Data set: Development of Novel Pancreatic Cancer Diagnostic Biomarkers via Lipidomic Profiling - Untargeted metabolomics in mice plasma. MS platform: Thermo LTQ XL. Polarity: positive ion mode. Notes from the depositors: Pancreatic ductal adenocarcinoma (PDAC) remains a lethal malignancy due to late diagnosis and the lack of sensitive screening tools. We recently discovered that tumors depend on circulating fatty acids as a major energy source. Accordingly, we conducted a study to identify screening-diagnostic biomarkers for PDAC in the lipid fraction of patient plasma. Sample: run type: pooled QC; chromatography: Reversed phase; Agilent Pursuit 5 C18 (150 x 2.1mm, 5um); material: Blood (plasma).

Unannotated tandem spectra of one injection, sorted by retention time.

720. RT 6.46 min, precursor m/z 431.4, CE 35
137.0 = 29 | 164.3 = 93 | 165.0 = 999 | 205.1 = 47 | 327.3 = 30 | 413.1 = 74

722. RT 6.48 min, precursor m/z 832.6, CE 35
476.4 = 21 | 504.6 = 116 | 522.5 = 106 | 523.4 = 22 | 550.6 = 289 | 563.7 = 24 | 588.4 = 22 | 646.5 = 75 | 647.5 = 181 | 648.6 = 386 | 649.7 = 121 | 682.9 = 89 | 684.0 = 82 | 770.9 = 36 | 771.6 = 455 | 772.6 = 999 | 773.7 = 204

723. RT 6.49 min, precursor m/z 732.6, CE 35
438.6 = 264 | 476.5 = 889 | 478.6 = 844 | 480.7 = 999 | 494.2 = 683 | 494.9 = 281 | 496.3 = 501 | 506.4 = 183 | 508.9 = 559 | 510.1 = 160 | 522.9 = 318 | 523.6 = 283 | 600.0 = 129 | 662.8 = 153 | 672.6 = 168 | 713.3 = 401 | 714.4 = 138 | 715.1 = 132

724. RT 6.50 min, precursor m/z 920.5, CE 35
495.4 = 107 | 551.4 = 178 | 607.4 = 379 | 663.5 = 999

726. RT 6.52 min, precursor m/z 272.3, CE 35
84.8 = 200 | 96.9 = 127 | 98.9 = 111 | 113.0 = 94 | 155.0 = 48 | 169.1 = 48 | 175.2 = 59 | 201.1 = 50 | 204.2 = 110 | 215.1 = 178 | 217.3 = 48 | 227.2 = 245 | 229.1 = 69 | 237.3 = 48 | 253.3 = 186 | 254.2 = 999 | 255.2 = 839 | 255.9 = 76

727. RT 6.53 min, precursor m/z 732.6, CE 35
461.7 = 135 | 476.5 = 325 | 478.3 = 430 | 479.2 = 86 | 480.8 = 999 | 492.8 = 167 | 494.1 = 253 | 494.8 = 405 | 496.2 = 89 | 506.9 = 110 | 508.8 = 453 | 509.9 = 119 | 520.6 = 78 | 522.9 = 99 | 549.5 = 113 | 628.6 = 75 | 706.1 = 76 | 715.0 = 135

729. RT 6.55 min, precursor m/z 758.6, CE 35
419.5 = 91 | 474.6 = 69 | 476.6 = 253 | 478.5 = 644 | 492.6 = 74 | 494.5 = 199 | 496.5 = 539 | 497.4 = 58 | 502.5 = 999 | 503.8 = 194 | 504.7 = 356 | 520.4 = 87 | 522.4 = 107 | 534.9 = 141 | 551.9 = 74 | 575.6 = 562 | 654.9 = 61 | 700.6 = 68

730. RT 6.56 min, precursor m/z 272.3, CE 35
82.9 = 35 | 85.0 = 65 | 97.0 = 147 | 99.0 = 57 | 150.8 = 38 | 197.2 = 69 | 199.1 = 48 | 201.0 = 32 | 213.2 = 79 | 227.2 = 40 | 230.0 = 35 | 231.2 = 30 | 239.2 = 28 | 243.2 = 34 | 244.2 = 29 | 253.3 = 216 | 254.2 = 999 | 255.2 = 689

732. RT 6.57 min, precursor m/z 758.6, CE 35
249.3 = 26 | 478.5 = 694 | 493.0 = 63 | 496.4 = 744 | 497.3 = 49 | 502.5 = 999 | 503.5 = 22 | 504.6 = 81 | 520.1 = 40 | 575.8 = 142 | 685.7 = 31 | 698.7 = 95

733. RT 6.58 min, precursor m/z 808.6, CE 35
478.6 = 159 | 479.5 = 56 | 496.2 = 66 | 497.5 = 168 | 504.6 = 431 | 522.5 = 395 | 525.2 = 45 | 526.4 = 873 | 552.3 = 80 | 570.5 = 136 | 621.9 = 68 | 623.4 = 207 | 624.7 = 339 | 625.5 = 154 | 739.1 = 89 | 747.7 = 294 | 748.6 = 999 | 749.5 = 158

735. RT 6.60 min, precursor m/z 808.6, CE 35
415.7 = 66 | 478.7 = 111 | 479.5 = 105 | 497.3 = 182 | 504.3 = 419 | 522.5 = 549 | 526.4 = 641 | 545.5 = 65 | 550.8 = 93 | 552.5 = 153 | 623.0 = 187 | 624.0 = 112 | 624.7 = 827 | 625.7 = 404 | 747.9 = 431 | 748.7 = 999 | 749.7 = 187 | 790.0 = 131

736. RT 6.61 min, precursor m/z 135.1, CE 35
72.8 = 448 | 86.0 = 82 | 88.9 = 999 | 106.8 = 61 | 117.0 = 538

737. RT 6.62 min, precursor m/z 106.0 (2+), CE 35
88.1 = 981 | 105.8 = 999

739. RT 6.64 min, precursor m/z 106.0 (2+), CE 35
105.0 = 999

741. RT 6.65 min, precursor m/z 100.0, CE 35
54.9 = 499 | 69.0 = 999 | 73.0 = 152

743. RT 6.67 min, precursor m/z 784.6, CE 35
479.7 = 51 | 480.7 = 57 | 497.5 = 34 | 502.5 = 275 | 504.6 = 217 | 520.6 = 60 | 521.9 = 34 | 522.6 = 302 | 526.5 = 115 | 527.5 = 81 | 578.6 = 40 | 598.6 = 81 | 599.7 = 95 | 600.6 = 303 | 601.7 = 117 | 723.6 = 229 | 724.6 = 999 | 725.7 = 136

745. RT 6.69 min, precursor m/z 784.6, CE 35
309.2 = 37 | 479.6 = 85 | 502.5 = 494 | 504.6 = 495 | 520.6 = 109 | 522.5 = 253 | 526.3 = 56 | 527.5 = 106 | 544.3 = 43 | 578.6 = 91 | 598.6 = 42 | 599.6 = 275 | 600.6 = 376 | 601.8 = 83 | 722.4 = 79 | 723.6 = 725 | 724.6 = 999 | 725.6 = 65

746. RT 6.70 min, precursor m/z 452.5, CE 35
210.0 = 54 | 228.2 = 999 | 229.2 = 96 | 238.3 = 204 | 242.3 = 145 | 256.3 = 611 | 257.3 = 151 | 284.4 = 210 | 312.1 = 65 | 347.2 = 56 | 350.4 = 56 | 361.9 = 59 | 393.3 = 56 | 419.6 = 169 | 433.5 = 60 | 434.7 = 268 | 435.7 = 85 | 443.1 = 52

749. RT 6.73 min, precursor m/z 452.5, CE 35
200.1 = 73 | 201.2 = 42 | 228.3 = 999 | 229.1 = 82 | 238.8 = 44 | 242.3 = 306 | 243.2 = 36 | 256.3 = 819 | 257.2 = 157 | 284.4 = 80 | 296.3 = 36 | 298.3 = 52 | 312.4 = 42 | 340.5 = 35 | 419.6 = 60 | 433.4 = 46 | 434.6 = 502 | 435.7 = 66

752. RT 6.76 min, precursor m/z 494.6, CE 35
228.4 = 141 | 242.3 = 999 | 243.3 = 163 | 256.3 = 794 | 270.3 = 849 | 271.2 = 162 | 393.6 = 203 | 433.3 = 157 | 434.4 = 172 | 435.4 = 401 | 436.4 = 142 | 437.6 = 184 | 452.0 = 204 | 461.7 = 182 | 463.5 = 155 | 467.6 = 489 | 475.7 = 151 | 476.6 = 373

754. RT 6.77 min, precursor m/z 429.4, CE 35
137.1 = 62 | 163.1 = 168 | 164.9 = 999 | 175.0 = 57 | 176.9 = 58 | 189.2 = 54 | 191.0 = 77 | 201.1 = 63 | 205.1 = 277 | 215.2 = 49 | 219.1 = 114 | 266.4 = 100 | 303.5 = 45 | 326.4 = 312 | 327.4 = 79 | 373.4 = 61 | 401.4 = 197 | 411.5 = 270

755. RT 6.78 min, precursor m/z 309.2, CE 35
149.1 = 67 | 175.0 = 122 | 179.1 = 115 | 193.2 = 81 | 198.7 = 76 | 207.3 = 111 | 221.1 = 514 | 222.3 = 69 | 236.9 = 86 | 249.0 = 170 | 253.2 = 110 | 263.0 = 118 | 273.3 = 81 | 276.0 = 61 | 277.2 = 206 | 282.4 = 106 | 291.3 = 999 | 292.4 = 56

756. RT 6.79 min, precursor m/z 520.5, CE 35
264.4 = 90 | 270.4 = 76 | 280.3 = 193 | 281.4 = 32 | 501.6 = 60 | 502.6 = 999 | 503.7 = 294

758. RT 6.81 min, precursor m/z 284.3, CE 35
83.0 = 42 | 83.9 = 119 | 95.0 = 81 | 97.0 = 137 | 98.0 = 64 | 109.0 = 45 | 111.0 = 54 | 125.0 = 48 | 132.9 = 43 | 186.9 = 53 | 223.0 = 188 | 241.1 = 41 | 243.2 = 68 | 247.3 = 95 | 248.3 = 77 | 265.2 = 318 | 266.2 = 999 | 267.2 = 319

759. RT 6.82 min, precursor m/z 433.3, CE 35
179.1 = 26 | 401.3 = 999

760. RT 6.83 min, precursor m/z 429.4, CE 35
148.9 = 55 | 163.1 = 182 | 165.0 = 999 | 175.1 = 63 | 177.1 = 123 | 178.9 = 59 | 189.2 = 62 | 191.0 = 79 | 205.1 = 209 | 219.2 = 61 | 229.2 = 56 | 266.1 = 92 | 275.3 = 61 | 326.3 = 192 | 327.3 = 86 | 338.5 = 91 | 401.4 = 229 | 411.4 = 224

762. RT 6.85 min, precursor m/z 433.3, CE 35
179.1 = 46 | 373.3 = 28 | 401.3 = 999 | 415.5 = 24

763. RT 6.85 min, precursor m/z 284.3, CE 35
83.2 = 83 | 84.0 = 156 | 95.0 = 67 | 96.9 = 85 | 108.9 = 53 | 111.0 = 43 | 124.9 = 60 | 177.0 = 52 | 187.0 = 49 | 195.2 = 45 | 209.0 = 45 | 222.9 = 139 | 241.3 = 46 | 242.9 = 56 | 247.3 = 147 | 265.1 = 390 | 266.3 = 999 | 267.4 = 276

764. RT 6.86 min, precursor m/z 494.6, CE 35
242.3 = 999 | 243.3 = 128 | 255.2 = 140 | 256.2 = 971 | 270.4 = 873 | 271.4 = 331 | 284.3 = 201 | 329.2 = 170 | 383.4 = 140 | 385.5 = 164 | 433.3 = 630 | 434.8 = 294 | 435.5 = 609 | 461.7 = 153 | 463.1 = 456 | 475.5 = 455 | 476.5 = 253 | 477.7 = 142

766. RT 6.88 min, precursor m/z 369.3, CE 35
134.9 = 497 | 147.1 = 504 | 149.0 = 426 | 161.0 = 832 | 163.1 = 237 | 175.0 = 510 | 189.1 = 567 | 203.1 = 616 | 215.1 = 417 | 217.3 = 270 | 219.2 = 285 | 229.2 = 350 | 233.1 = 590 | 243.2 = 999 | 257.3 = 655 | 259.3 = 505 | 273.3 = 456 | 287.3 = 539
